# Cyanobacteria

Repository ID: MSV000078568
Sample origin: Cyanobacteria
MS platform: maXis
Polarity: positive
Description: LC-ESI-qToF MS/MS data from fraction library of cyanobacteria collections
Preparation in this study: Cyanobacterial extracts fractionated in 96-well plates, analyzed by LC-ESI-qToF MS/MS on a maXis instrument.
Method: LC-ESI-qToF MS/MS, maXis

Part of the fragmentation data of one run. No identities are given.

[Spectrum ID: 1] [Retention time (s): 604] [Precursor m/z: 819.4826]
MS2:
227.005,0.06|318.102,0.05|363.041,0.05|374.369,0.04|413.369,0.13|
414.372,0.06|429.343,1.00|430.347,0.36|431.018,0.06|431.348,0.13|
431.464,0.04|492.485,0.05|608.523,0.05|805.755,0.04|815.723,0.08|
816.717,0.05|816.843,0.05|817.738,0.05
//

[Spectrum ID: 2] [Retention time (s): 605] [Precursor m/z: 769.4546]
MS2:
215.089,0.13|226.953,0.26|236.156,0.13|243.084,0.12|301.154,0.19|
376.239,0.14|413.264,0.37|430.910,0.16|491.260,1.00|492.259,0.30|
519.292,0.38|520.294,0.24|607.423,0.14|631.490,0.13|734.593,0.18|
748.568,0.13|765.494,0.14|767.559,0.16
//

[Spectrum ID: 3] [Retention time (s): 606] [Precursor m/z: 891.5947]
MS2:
131.906,0.05|200.041,0.05|211.077,0.06|226.970,0.06|280.196,0.05|
298.155,0.05|301.142,0.10|302.146,0.07|413.265,1.00|414.266,0.56|
415.274,0.10|483.350,0.11|485.359,0.05|495.566,0.06|501.355,0.25|
502.359,0.11|503.364,0.08|622.937,0.06
//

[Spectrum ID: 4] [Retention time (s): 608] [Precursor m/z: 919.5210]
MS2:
475.208,0.40|507.266,0.37|518.224,0.54|519.269,0.53|531.403,1.00|
532.411,0.40|536.255,0.43|537.237,0.37|549.264,0.50|563.269,0.69|
564.263,0.48|578.289,0.69|579.291,0.52|592.265,0.55|604.266,0.59|
622.275,0.43|901.555,0.42|917.607,0.51
//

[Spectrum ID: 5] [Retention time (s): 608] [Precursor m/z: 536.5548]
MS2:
135.079,0.34|197.981,0.32|226.952,0.52|265.962,0.32|276.181,0.31|
281.044,0.32|284.290,1.00|317.216,0.55|333.210,0.33|335.206,0.36|
345.245,0.68|369.276,0.53|393.316,0.41|413.274,0.33|489.398,0.50|
490.399,0.31|533.349,0.31|534.358,0.53
//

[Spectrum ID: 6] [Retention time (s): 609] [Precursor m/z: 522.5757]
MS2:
175.914,0.51|191.111,0.56|221.141,0.48|229.157,0.48|239.104,0.53|
270.318,0.53|279.099,0.60|321.271,0.54|376.322,0.70|383.319,0.60|
390.223,0.52|413.201,0.53|432.305,0.49|447.246,0.52|479.386,0.49|
506.456,0.49|519.371,1.00|520.367,0.96
//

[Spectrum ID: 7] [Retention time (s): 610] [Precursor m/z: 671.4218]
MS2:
132.123,0.24|206.168,0.23|227.009,0.30|283.332,0.23|285.215,0.29|
353.303,0.25|363.006,0.38|365.384,0.27|385.291,0.32|469.455,0.31|
479.461,0.41|539.500,1.00|540.506,0.42|606.549,0.24|653.600,0.23|
668.524,0.24|669.517,0.28|669.603,0.42
//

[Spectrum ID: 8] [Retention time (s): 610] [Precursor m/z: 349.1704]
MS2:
109.123,0.46|128.095,0.57|155.068,0.43|160.176,0.48|177.130,0.46|
216.047,0.69|221.197,0.48|239.161,0.57|263.162,0.60|264.310,0.48|
295.240,0.43|309.355,0.43|326.347,0.66|347.236,0.43|347.276,0.39|
347.329,1.00|347.424,0.65
//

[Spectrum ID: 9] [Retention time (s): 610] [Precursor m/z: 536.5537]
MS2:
167.109,0.38|211.136,0.44|266.028,0.38|268.272,0.37|275.223,0.56|
291.262,0.39|318.364,0.36|331.270,0.39|369.363,0.46|375.373,0.76|
376.387,0.69|478.564,0.38|489.506,0.44|495.428,0.43|495.498,0.44|
507.477,0.39|533.475,0.81|534.481,1.00
//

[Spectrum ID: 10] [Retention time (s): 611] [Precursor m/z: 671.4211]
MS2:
111.134,0.13|229.222,0.13|243.250,0.17|275.291,0.22|329.369,0.16|
333.367,0.13|343.426,0.16|399.425,0.17|479.579,0.47|539.632,1.00|
540.633,0.65|541.631,0.14|591.754,0.13|625.731,0.15|639.724,0.14|
668.721,0.16|668.838,0.23|669.747,0.47
//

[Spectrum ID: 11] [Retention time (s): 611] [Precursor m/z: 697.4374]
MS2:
219.205,0.79|227.065,0.46|234.190,0.31|275.293,0.44|345.404,0.36|
385.384,0.52|413.462,0.73|414.465,0.48|467.573,0.43|497.556,0.59|
523.626,0.41|526.966,0.33|551.632,0.32|587.683,0.46|627.746,0.35|
633.723,0.32|653.782,0.31|695.776,1.00
//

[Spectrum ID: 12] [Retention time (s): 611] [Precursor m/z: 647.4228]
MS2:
161.134,0.27|193.139,0.17|221.217,0.23|261.243,0.25|325.336,0.18|
341.371,0.26|345.421,0.17|431.120,0.19|484.532,0.19|499.596,0.18|
515.627,0.38|516.624,0.38|537.665,0.21|597.707,0.25|601.726,0.18|
644.785,0.23|645.751,1.00|645.802,1.00
//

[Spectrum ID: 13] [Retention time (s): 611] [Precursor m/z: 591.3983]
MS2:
194.225,0.04|233.261,0.05|251.278,0.03|275.294,1.00|276.297,0.22|
289.317,0.04|345.405,0.18|346.413,0.15|347.418,0.08|348.424,0.03|
543.662,0.04|545.678,0.83|545.774,0.04|546.684,0.28|547.685,0.05|
587.860,0.03|588.857,0.06|589.684,0.04
//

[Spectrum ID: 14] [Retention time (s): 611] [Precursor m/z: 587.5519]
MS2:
125.077,0.04|247.283,0.05|275.293,1.00|276.293,0.08|303.340,0.07|
303.371,0.05|345.410,0.12|346.413,0.12|347.420,0.04|363.424,0.04|
497.504,0.04|545.678,0.99|546.681,0.07|573.675,0.04|584.666,0.06|
585.564,0.04|585.647,0.04|585.693,0.20
//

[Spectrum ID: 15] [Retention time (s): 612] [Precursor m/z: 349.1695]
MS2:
107.135,0.59|149.096,0.69|183.214,0.46|214.218,0.53|222.103,0.55|
236.265,0.53|265.273,0.48|266.328,0.55|281.325,0.52|283.234,0.78|
307.014,0.51|328.886,0.57|331.378,0.48|346.403,0.90|347.292,0.64|
347.332,0.47|347.410,0.72|347.417,1.00
//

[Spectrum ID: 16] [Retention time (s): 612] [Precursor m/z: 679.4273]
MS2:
201.049,0.26|227.058,0.23|243.251,0.40|317.359,0.50|333.362,0.25|
367.409,0.27|368.401,0.25|383.439,0.41|385.425,0.28|413.468,0.28|
425.469,0.26|521.627,0.31|575.546,0.26|587.693,0.23|591.655,0.28|
593.656,0.25|676.758,0.30|677.766,1.00
//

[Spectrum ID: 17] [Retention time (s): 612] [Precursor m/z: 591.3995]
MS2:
233.230,0.03|235.243,0.04|267.281,0.05|275.293,0.88|276.299,0.23|
303.334,0.07|345.403,0.15|346.419,0.21|347.420,0.12|525.549,0.04|
545.679,1.00|546.684,0.29|547.688,0.09|587.849,0.06|588.649,0.03|
588.708,0.08|588.868,0.05|589.709,0.07
//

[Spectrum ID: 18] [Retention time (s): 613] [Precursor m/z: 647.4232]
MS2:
161.134,0.55|181.175,0.14|205.150,0.15|209.236,0.17|215.212,0.19|
227.061,0.17|243.256,0.18|299.306,0.17|363.101,0.17|445.507,0.20|
446.513,0.16|515.613,0.50|516.620,0.15|545.678,0.16|615.718,0.16|
643.708,0.16|645.674,0.17|645.750,1.00
//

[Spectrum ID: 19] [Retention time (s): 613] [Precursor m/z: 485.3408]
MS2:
147.153,0.25|199.229,0.23|219.168,1.00|229.238,0.23|231.242,0.40|
237.209,0.25|271.253,0.25|287.306,0.20|319.294,0.21|442.510,0.33|
447.534,0.21|459.498,0.23|467.565,0.65|474.949,0.20|481.776,0.24|
482.500,0.31|483.525,0.25|483.573,0.78
//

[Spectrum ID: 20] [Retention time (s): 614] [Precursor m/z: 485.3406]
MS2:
163.189,0.17|177.215,0.17|187.237,0.20|219.169,1.00|220.173,0.15|
231.242,0.23|273.316,0.15|337.360,0.16|354.073,0.17|391.410,0.18|
419.517,0.16|441.509,0.17|443.492,0.19|453.557,0.17|482.790,0.24|
483.490,0.16|483.528,0.41|483.577,0.68
//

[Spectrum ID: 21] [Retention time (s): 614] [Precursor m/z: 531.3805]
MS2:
144.145,0.55|167.154,0.49|213.144,0.43|225.221,0.42|227.068,0.87|
241.156,0.46|249.271,0.84|250.267,0.42|273.273,0.39|275.289,1.00|
276.273,0.51|329.407,0.42|331.355,0.50|346.415,0.62|522.822,0.47|
526.794,0.40|528.685,0.40|529.643,0.48
//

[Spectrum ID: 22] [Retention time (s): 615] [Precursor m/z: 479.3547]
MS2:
151.112,0.20|153.093,0.23|165.131,0.41|181.131,0.20|251.224,0.18|
265.242,0.28|279.261,0.33|293.281,0.38|307.302,0.46|321.320,0.50|
322.327,0.21|349.355,0.27|391.413,0.55|413.367,0.29|419.455,0.91|
420.455,0.48|461.475,1.00|462.479,0.29
//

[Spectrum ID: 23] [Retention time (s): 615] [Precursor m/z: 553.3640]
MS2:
155.145,0.21|165.167,0.76|173.187,0.21|177.141,0.22|179.896,0.21|
199.181,0.21|210.091,0.22|266.028,0.33|350.976,0.22|384.343,0.22|
485.473,0.60|491.529,0.31|507.463,0.50|507.531,0.26|511.417,0.36|
513.478,0.25|532.590,0.21|551.486,1.00
//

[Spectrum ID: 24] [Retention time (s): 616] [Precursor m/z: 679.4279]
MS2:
147.147,0.41|317.286,0.30|359.308,0.30|374.195,0.29|379.469,0.31|
398.368,0.35|497.464,0.30|498.444,0.28|531.477,0.33|549.481,0.36|
567.506,0.31|589.572,0.53|591.502,1.00|661.602,0.41|662.607,0.36|
677.542,0.36|677.598,0.50|677.640,0.64
//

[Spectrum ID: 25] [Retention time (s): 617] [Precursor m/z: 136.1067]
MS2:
91.078,0.16|106.089,0.44|107.096,0.20|120.106,0.16|121.118,1.00|
122.121,0.10|134.126,0.12|134.146,0.16
//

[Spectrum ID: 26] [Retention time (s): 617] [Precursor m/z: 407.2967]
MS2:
149.061,1.00|159.035,0.34|226.187,0.38|229.244,0.39|251.099,0.36|
254.139,0.38|273.320,0.32|283.332,0.35|304.019,0.35|325.231,0.51|
337.217,0.39|347.369,0.65|348.394,0.35|361.405,0.34|393.458,0.47|
405.268,0.53|405.420,0.59|407.295,0.34
//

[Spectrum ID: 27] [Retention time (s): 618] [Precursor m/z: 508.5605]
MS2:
125.101,0.25|131.034,0.24|175.155,0.23|197.030,0.23|205.136,0.23|
266.019,0.25|283.177,0.25|390.384,0.25|427.469,0.50|428.376,0.25|
463.490,1.00|464.490,0.28|468.463,0.27|471.248,0.26|475.535,0.24|
491.404,0.24|505.476,0.51|506.475,0.43
//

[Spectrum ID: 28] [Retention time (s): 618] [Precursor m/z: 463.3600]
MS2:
111.143,0.12|125.091,0.23|137.090,0.13|138.096,0.15|139.109,0.20|
149.168,0.17|167.111,0.31|173.173,0.13|177.133,0.57|179.115,0.12|
193.132,0.25|231.191,0.14|403.456,0.31|404.458,0.20|427.461,0.24|
445.477,1.00|446.479,0.28|461.439,0.20
//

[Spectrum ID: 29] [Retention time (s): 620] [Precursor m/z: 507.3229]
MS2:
105.073,0.11|109.068,0.12|153.196,0.12|165.092,0.20|203.107,0.17|
205.079,0.17|220.109,0.12|231.134,0.18|345.208,0.13|427.356,0.12|
447.295,0.12|463.296,0.15|463.377,0.13|464.384,0.11|467.344,0.13|
472.357,0.14|504.387,0.14|505.349,1.00
//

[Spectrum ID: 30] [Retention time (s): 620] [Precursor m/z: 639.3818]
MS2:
135.118,0.61|149.052,0.66|173.080,0.91|173.133,0.62|179.149,0.67|
283.169,0.64|294.158,0.68|329.210,0.81|343.229,0.58|358.165,0.59|
401.938,0.61|421.249,0.60|437.184,0.76|485.374,0.65|554.370,0.92|
569.313,1.00|637.407,0.95|637.451,0.71
//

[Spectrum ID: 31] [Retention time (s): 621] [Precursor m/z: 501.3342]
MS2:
108.047,0.38|159.003,0.31|200.095,0.33|227.008,1.00|229.172,0.30|
234.228,0.30|247.200,0.43|249.206,0.39|283.197,0.46|295.015,0.33|
345.313,0.33|347.273,0.30|434.476,0.36|437.337,0.46|463.410,0.43|
486.517,0.34|499.442,0.48|499.497,0.34
//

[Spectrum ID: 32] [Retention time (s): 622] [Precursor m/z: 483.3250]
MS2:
91.114,0.07|175.057,0.08|187.201,0.08|201.101,0.11|314.753,0.07|
318.393,0.07|351.316,0.07|359.278,0.07|381.388,0.07|413.365,0.14|
441.403,0.18|443.421,0.13|467.469,0.10|480.459,0.09|480.669,0.84|
481.379,1.00|481.463,0.13|481.670,0.46
//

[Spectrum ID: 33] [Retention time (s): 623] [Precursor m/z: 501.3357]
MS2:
108.086,0.22|139.071,0.25|149.056,0.23|161.133,0.30|165.137,0.25|
184.983,0.25|191.080,0.34|227.006,1.00|235.116,0.23|249.208,0.25|
257.166,0.23|313.236,0.23|363.015,0.30|375.301,0.61|455.456,0.35|
463.407,0.27|487.449,0.24|499.459,0.39
//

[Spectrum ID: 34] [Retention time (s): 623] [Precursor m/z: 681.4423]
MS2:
163.125,0.35|187.125,0.33|217.160,0.33|236.200,0.49|243.195,0.46|
265.185,0.33|327.271,0.47|413.345,0.38|496.468,0.42|565.517,0.54|
589.560,0.43|591.561,0.50|613.494,0.40|613.534,0.36|649.610,0.43|
677.609,0.40|678.630,0.46|679.619,1.00
//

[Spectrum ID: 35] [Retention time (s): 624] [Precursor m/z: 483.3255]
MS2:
119.084,0.16|163.077,0.09|198.022,0.10|201.056,0.19|219.068,0.13|
227.183,0.09|275.132,0.09|335.307,0.09|413.269,0.18|414.269,0.10|
441.300,0.51|442.297,0.23|445.369,0.09|467.352,0.12|480.322,0.13|
480.551,0.87|481.264,1.00|481.553,0.49
//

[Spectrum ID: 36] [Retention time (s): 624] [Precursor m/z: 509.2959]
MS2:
135.086,0.36|177.089,0.63|203.112,0.46|231.134,1.00|243.065,0.44|
257.103,0.31|268.974,0.33|283.100,0.36|345.326,0.32|375.323,0.58|
427.353,0.35|441.292,0.58|442.300,0.34|466.307,0.33|467.351,0.47|
470.325,0.40|506.563,0.34|507.324,0.77
//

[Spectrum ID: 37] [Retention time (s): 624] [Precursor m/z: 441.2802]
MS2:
159.961,0.49|165.089,0.50|175.067,0.62|177.095,0.52|185.095,0.46|
203.107,0.52|231.137,0.92|238.910,0.54|240.274,0.54|256.909,0.50|
311.194,0.48|330.004,0.52|371.300,0.58|397.232,0.52|402.351,0.55|
427.358,0.74|439.274,1.00|439.340,0.83
//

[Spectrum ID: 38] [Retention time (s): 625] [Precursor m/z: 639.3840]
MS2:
131.159,0.27|146.106,0.27|150.131,0.32|204.121,0.30|265.117,0.27|
283.260,0.28|299.196,0.38|317.220,0.27|350.288,0.28|376.240,0.31|
381.252,0.27|501.357,0.77|502.346,0.31|597.399,0.29|635.440,0.36|
636.414,0.46|637.384,1.00|637.431,0.86
//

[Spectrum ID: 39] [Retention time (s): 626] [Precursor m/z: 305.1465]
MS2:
109.059,0.56|150.027,0.60|150.942,0.48|162.103,0.59|172.094,0.55|
189.085,0.51|212.241,0.47|223.086,0.83|231.208,0.51|234.226,0.51|
235.171,0.68|243.226,0.52|250.187,0.52|302.135,0.51|303.138,0.84|
303.191,1.00
//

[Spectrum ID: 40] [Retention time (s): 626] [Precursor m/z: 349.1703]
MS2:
150.034,0.37|162.105,0.41|165.053,0.35|169.037,0.46|177.159,0.37|
206.158,0.33|275.138,0.35|278.247,0.34|279.157,0.31|286.153,0.28|
289.252,0.39|318.660,0.40|322.162,0.35|346.247,0.39|347.129,0.24|
347.167,0.26|347.254,1.00
//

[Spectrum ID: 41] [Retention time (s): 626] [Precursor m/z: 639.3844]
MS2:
173.139,0.34|178.161,0.34|187.144,0.42|218.152,0.42|219.103,0.45|
246.161,0.36|329.212,0.54|361.324,0.34|407.241,0.42|437.295,0.47|
483.344,0.40|501.349,1.00|502.344,0.60|551.380,0.47|569.324,0.81|
595.422,0.42|637.381,0.51|637.438,0.73
//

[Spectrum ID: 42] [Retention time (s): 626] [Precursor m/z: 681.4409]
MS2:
140.072,0.35|147.084,0.34|158.963,0.47|163.075,0.57|177.108,0.35|
246.127,0.43|247.212,0.36|293.253,0.35|305.866,0.37|498.824,0.39|
551.334,0.37|593.436,0.43|595.392,0.40|621.404,0.35|677.423,0.35|
678.455,0.55|678.507,0.45|679.460,1.00
//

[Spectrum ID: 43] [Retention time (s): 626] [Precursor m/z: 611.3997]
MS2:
130.157,0.94|131.164,0.56|133.104,0.54|173.153,0.56|218.132,0.51|
269.872,0.57|313.188,0.53|353.232,0.53|378.304,0.55|497.285,0.87|
547.352,0.55|569.360,0.52|576.389,0.60|576.430,0.81|608.354,0.55|
608.391,0.69|609.350,1.00|609.386,0.88
//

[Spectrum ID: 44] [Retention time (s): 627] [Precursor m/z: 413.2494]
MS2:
142.076,0.21|176.148,0.18|206.124,0.23|212.157,0.19|215.048,0.19|
227.144,0.19|245.082,0.19|253.228,0.19|280.939,0.18|301.136,1.00|
319.268,0.19|349.193,0.17|372.158,0.21|410.263,0.22|411.269,0.23|
411.305,0.28|411.337,0.42|411.469,0.18
//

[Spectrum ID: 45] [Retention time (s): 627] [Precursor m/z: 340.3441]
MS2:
113.131,0.69|128.107,0.62|142.824,0.54|184.886,0.57|228.228,0.56|
243.089,0.76|257.144,0.66|258.125,0.53|270.330,0.74|270.982,0.53|
274.334,0.62|281.243,0.54|288.775,0.63|304.243,0.68|325.173,0.71|
327.200,0.51|338.184,0.56|338.341,1.00
//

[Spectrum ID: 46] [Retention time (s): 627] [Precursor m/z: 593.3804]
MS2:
122.091,0.63|184.887,1.00|212.148,0.63|243.133,0.69|252.876,0.72|
257.157,0.88|262.898,0.64|273.128,0.67|281.171,0.65|346.245,0.72|
470.372,0.63|481.279,0.87|482.321,0.77|483.340,0.65|523.366,0.85|
525.286,0.92|590.889,0.77|591.426,0.99
//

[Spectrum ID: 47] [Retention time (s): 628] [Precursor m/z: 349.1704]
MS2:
119.083,0.35|141.126,0.34|145.100,0.35|183.115,0.35|185.132,0.37|
187.188,0.30|226.041,0.31|233.149,0.38|238.098,0.39|260.031,0.34|
303.199,0.38|304.229,0.36|320.328,0.37|347.094,0.34|347.164,0.25|
347.254,1.00
//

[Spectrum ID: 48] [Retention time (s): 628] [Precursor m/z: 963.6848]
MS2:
226.951,0.03|375.284,0.23|376.291,0.04|485.362,0.07|501.353,1.00|
502.358,0.26|503.363,0.06
//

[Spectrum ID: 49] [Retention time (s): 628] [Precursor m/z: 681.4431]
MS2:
159.121,0.15|177.127,0.14|219.091,0.15|252.111,0.15|271.129,0.15|
345.251,0.14|390.265,0.16|428.271,0.14|558.469,0.16|565.376,0.17|
584.188,0.15|593.384,0.30|594.379,0.28|613.341,0.15|632.410,0.14|
677.485,0.17|678.475,0.30|679.453,1.00
//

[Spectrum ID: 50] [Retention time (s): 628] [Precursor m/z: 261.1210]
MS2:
96.097,0.88|97.091,1.00|116.116,0.86|135.076,0.80|197.068,0.88|
198.956,0.94|258.868,0.78|259.120,0.88|259.285,1.00
//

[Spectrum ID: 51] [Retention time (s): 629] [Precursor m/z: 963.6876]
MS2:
119.086,0.04|226.954,0.13|304.236,0.04|362.925,0.06|375.285,0.25|
376.288,0.11|485.364,0.11|487.363,0.04|494.563,0.06|495.573,0.04|
499.337,0.04|501.354,1.00|502.358,0.41|503.357,0.08|515.369,0.08|
517.324,0.04|522.607,0.04|536.579,0.04
//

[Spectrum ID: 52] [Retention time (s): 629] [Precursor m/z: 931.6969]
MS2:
158.963,0.10|226.951,0.13|441.293,0.15|457.349,0.10|469.291,0.10|
469.365,0.31|470.357,0.16|471.339,0.18|472.340,0.10|473.325,0.11|
485.359,1.00|486.362,0.32|487.377,0.14|494.564,0.98|495.567,0.43|
496.584,0.14|522.590,0.11|525.352,0.11
//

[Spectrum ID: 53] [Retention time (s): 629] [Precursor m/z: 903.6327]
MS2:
206.098,0.07|224.169,0.06|226.954,0.09|312.216,0.08|362.922,0.09|
441.296,0.95|442.297,0.41|459.302,0.06|485.361,1.00|486.358,0.25|
494.567,0.12|495.568,0.13|498.908,0.06|501.355,0.12|634.873,0.10|
678.483,0.06|696.706,0.06|770.846,0.06
//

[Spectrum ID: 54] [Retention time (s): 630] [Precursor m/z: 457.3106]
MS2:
148.011,0.32|165.093,0.43|175.014,0.40|187.055,0.29|189.022,0.31|
259.079,0.33|266.048,0.32|329.241,0.30|413.265,1.00|413.334,0.46|
414.271,0.33|415.298,0.46|419.343,0.35|432.531,0.39|454.281,0.32|
455.276,0.76|455.324,0.89|455.787,0.32
//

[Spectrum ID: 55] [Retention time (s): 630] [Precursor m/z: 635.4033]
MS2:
158.962,0.69|179.071,0.35|213.091,0.38|226.949,1.00|362.924,0.65|
392.198,0.34|430.919,0.76|465.294,0.49|472.313,0.41|495.568,0.37|
543.383,0.73|544.392,0.63|558.555,0.40|603.413,0.52|604.402,0.35|
617.418,0.35|633.427,0.68|633.471,0.71
//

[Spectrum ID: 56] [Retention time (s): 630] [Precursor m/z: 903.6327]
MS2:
158.965,0.15|226.953,0.36|293.134,0.12|294.934,0.10|362.932,0.15|
430.920,0.15|441.296,1.00|442.301,0.22|443.310,0.21|483.352,0.14|
485.359,0.97|486.362,0.31|494.568,0.35|496.570,0.11|498.903,0.17|
634.881,0.15|770.848,0.11|857.594,0.11
//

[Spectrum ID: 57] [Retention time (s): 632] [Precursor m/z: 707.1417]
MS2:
135.007,0.64|185.011,0.51|198.959,0.53|218.135,0.54|223.063,0.50|
226.952,1.00|276.176,0.51|281.049,0.59|319.225,0.58|339.202,0.58|
355.069,0.80|361.033,0.50|371.100,0.56|373.101,0.74|430.082,0.70|
430.918,0.67|447.118,0.56|575.347,0.64
//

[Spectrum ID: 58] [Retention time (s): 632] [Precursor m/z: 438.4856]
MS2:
149.030,0.84|173.040,0.56|175.014,0.60|214.250,0.99|217.113,0.69|
242.286,0.63|245.195,0.52|251.057,0.52|300.213,0.58|300.968,0.56|
316.146,0.53|317.907,0.54|321.869,0.57|379.206,0.60|414.353,0.65|
423.326,0.53|435.292,0.74|436.245,1.00
//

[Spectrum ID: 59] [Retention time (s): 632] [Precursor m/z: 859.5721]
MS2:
136.112,0.05|189.019,0.05|226.951,0.11|252.965,0.04|275.160,0.04|
299.775,0.04|363.097,0.05|421.248,0.04|439.316,0.05|441.296,1.00|
442.299,0.40|442.367,0.04|468.324,0.04|495.574,0.07|576.312,0.05|
665.493,0.04|856.589,0.04|857.509,0.05
//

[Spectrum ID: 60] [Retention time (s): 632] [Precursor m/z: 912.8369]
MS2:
494.564,1.00|495.569,0.44|496.572,0.11|522.598,0.05|909.653,0.03
//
